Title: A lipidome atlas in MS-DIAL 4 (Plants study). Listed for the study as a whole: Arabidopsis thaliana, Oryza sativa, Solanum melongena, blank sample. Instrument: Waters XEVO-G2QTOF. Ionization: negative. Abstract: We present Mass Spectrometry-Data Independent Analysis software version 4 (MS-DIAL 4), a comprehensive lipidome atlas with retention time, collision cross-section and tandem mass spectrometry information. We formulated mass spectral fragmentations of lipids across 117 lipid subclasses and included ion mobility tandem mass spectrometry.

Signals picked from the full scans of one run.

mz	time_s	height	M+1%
159.979	629	3.4e2	-
123.053	629	3.6e2	-
322.718	629	3.3e2	-
125.036	629	2.9e2	-
122.034	629	2.7e2	-
134.035	630	3.0e2	-
231.931	630	4.4e2	-
148.051	630	3.2e2	-
670.458	630	2.9e2	-
160.893	630	2.5e2	-
694.459	630	2.8e2	-
112.999	630	2.5e2	-
102.933	631	5.3e2	-
124.051	631	4.6e2	-
245.949	631	2.7e2	-
146.965	631	5.8e2	-
180.860	632	2.5e2	-
158.891	632	3.5e2	-
107.024	632	2.8e2	-
130.991	632	2.7e2	-
127.052	632	4.0e2	-
156.897	632	3.4e2	-
694.450	633	2.6e2	-
231.936	633	5.5e2	-
137.004	633	2.7e2	-
130.995	633	2.6e2	-
377.268	633	2.7e2	-
758.468	633	3.5e2	-
159.891	633	2.8e2	-
697.467	634	2.7e2	-
693.454	634	5.0e2	-
485.288	634	2.7e2	-
197.809	634	2.5e2	-
669.456	634	5.9e2	-
937.531	634	3.1e2	-
123.055	635	3.5e2	-
696.483	635	3.0e2	-
693.470	636	3.9e2	-
670.448	636	3.0e2	-
696.472	636	2.7e2	-
377.272	636	3.5e2	-
161.891	636	3.2e2	-
201.956	636	2.9e2	-
110.039	636	2.4e2	-
187.942	637	7.1e2	-
322.718	637	2.9e2	-
142.882	637	4.8e2	-
124.052	637	4.2e2	-
320.716	637	3.2e2	-
219.849	637	2.9e2	-
937.555	637	2.8e2	-
693.454	638	5.2e2	-
697.491	638	3.8e2	-
106.038	638	5.6e2	-
134.034	638	3.0e2	-
672.472	638	2.6e2	-
137.009	638	2.6e2	-
255.822	639	2.7e2	-
187.944	639	3.5e2	-
195.811	639	3.1e2	-
144.926	639	2.4e2	-
127.051	640	3.5e2	-
156.983	640	2.9e2	-
122.034	640	2.9e2	-
148.049	640	4.3e2	-
102.933	640	2.5e2	-
756.447	641	3.1e2	-
377.273	641	2.9e2	-
197.812	641	2.6e2	-
101.934	641	3.6e2	-
123.056	641	4.4e2	-
697.479	641	3.7e2	-
120.054	641	3.2e2	-
231.931	641	3.9e2	-
322.717	641	2.9e2	-
110.037	642	2.7e2	-
245.947	642	3.2e2	-
137.007	642	2.5e2	-
243.954	642	3.9e2	-
231.930	642	3.5e2	-
197.806	642	3.3e2	-
150.067	642	3.2e2	-
691.436	643	2.7e2	-
148.053	643	4.0e2	-
137.035	643	3.9e2	-
159.890	643	3.3e2	-
159.971	643	3.8e2	-
110.027	644	2.5e2	-
756.446	644	2.5e2	-
102.932	644	3.3e2	-
197.811	644	3.0e2	-
669.453	644	6.9e2	-
672.475	644	4.1e2	63
125.034	644	3.6e2	-
937.545	644	3.0e2	-
160.890	645	2.6e2	-
130.993	645	3.0e2	-
257.819	645	2.5e2	-
110.043	645	3.0e2	-
136.050	646	5.2e2	-
672.483	646	2.9e2	-
224.903	646	2.6e2	-
127.050	646	2.8e2	-
320.716	646	2.6e2	-
672.470	647	4.3e2	-
693.444	647	5.7e2	30
122.033	647	2.8e2	-
159.892	647	2.7e2	-
257.820	647	2.8e2	-
146.966	647	4.4e2	-
245.950	647	3.7e2	-
377.274	647	2.7e2	-
112.995	648	4.0e2	-
204.944	648	4.9e2	-
937.533	648	3.0e2	58
134.035	649	4.0e2	-
134.894	649	3.0e2	-
693.457	649	4.7e2	-
137.037	649	3.1e2	-
758.456	649	2.8e2	-
124.051	650	6.1e2	-
187.940	650	4.0e2	-
142.882	650	3.4e2	-
144.924	650	2.7e2	-
150.066	650	3.6e2	-
201.957	650	2.7e2	-
106.040	650	5.8e2	-
197.806	650	4.1e2	-
160.890	651	2.5e2	-
672.477	651	3.6e2	-
243.956	651	3.3e2	-
101.934	651	4.1e2	-
231.932	651	2.9e2	-
200.856	652	2.6e2	-
127.052	652	2.6e2	-
159.977	652	5.8e2	-
102.934	652	2.6e2	-
124.054	652	5.1e2	-
322.718	652	2.6e2	-
697.492	653	4.1e2	-
123.053	653	2.5e2	-
113.000	653	3.6e2	-
219.846	653	2.7e2	-
256.868	653	2.5e2	-
691.442	653	3.9e2	-
142.881	653	3.3e2	-
161.894	653	2.9e2	-
257.822	654	2.5e2	-
144.882	654	5.2e2	-
112.995	654	2.8e2	-
123.055	655	5.2e2	-
693.453	655	3.9e2	-
112.986	655	3.2e2	-
697.483	657	3.4e2	-
231.937	657	2.9e2	-
106.041	657	3.6e2	-
162.893	657	2.7e2	-
195.810	657	3.7e2	-
150.065	657	2.7e2	-
187.942	657	5.3e2	-
112.984	657	2.5e2	-
197.807	658	3.0e2	-
136.051	658	4.7e2	-
696.474	658	3.4e2	-
951.523	658	3.3e2	-
187.938	658	3.0e2	-
320.719	658	3.7e2	-
125.036	658	2.8e2	-
107.026	659	2.8e2	-
937.535	659	2.7e2	-
672.468	659	3.8e2	-
670.459	659	3.7e2	-
322.715	659	2.7e2	-
159.889	659	2.6e2	-
134.030	659	2.6e2	-
669.446	660	4.0e2	-
197.810	660	2.9e2	-
255.823	660	2.7e2	-
697.475	660	3.9e2	-
485.272	660	3.0e2	-
144.922	660	2.6e2	-
195.814	660	4.6e2	-
112.999	660	2.7e2	-
159.977	661	3.3e2	-
101.934	661	3.2e2	-
124.051	661	5.5e2	-
112.984	661	2.8e2	-
257.819	661	2.8e2	-
231.928	661	3.8e2	-
245.951	662	3.0e2	-
190.891	662	3.1e2	-
695.474	662	5.5e2	-
937.522	662	4.4e2	-
144.924	663	2.8e2	-
127.051	663	3.8e2	-
181.936	663	3.1e2	-
377.271	663	2.9e2	-
159.977	663	4.7e2	-
162.895	663	2.6e2	-
130.991	664	2.6e2	-
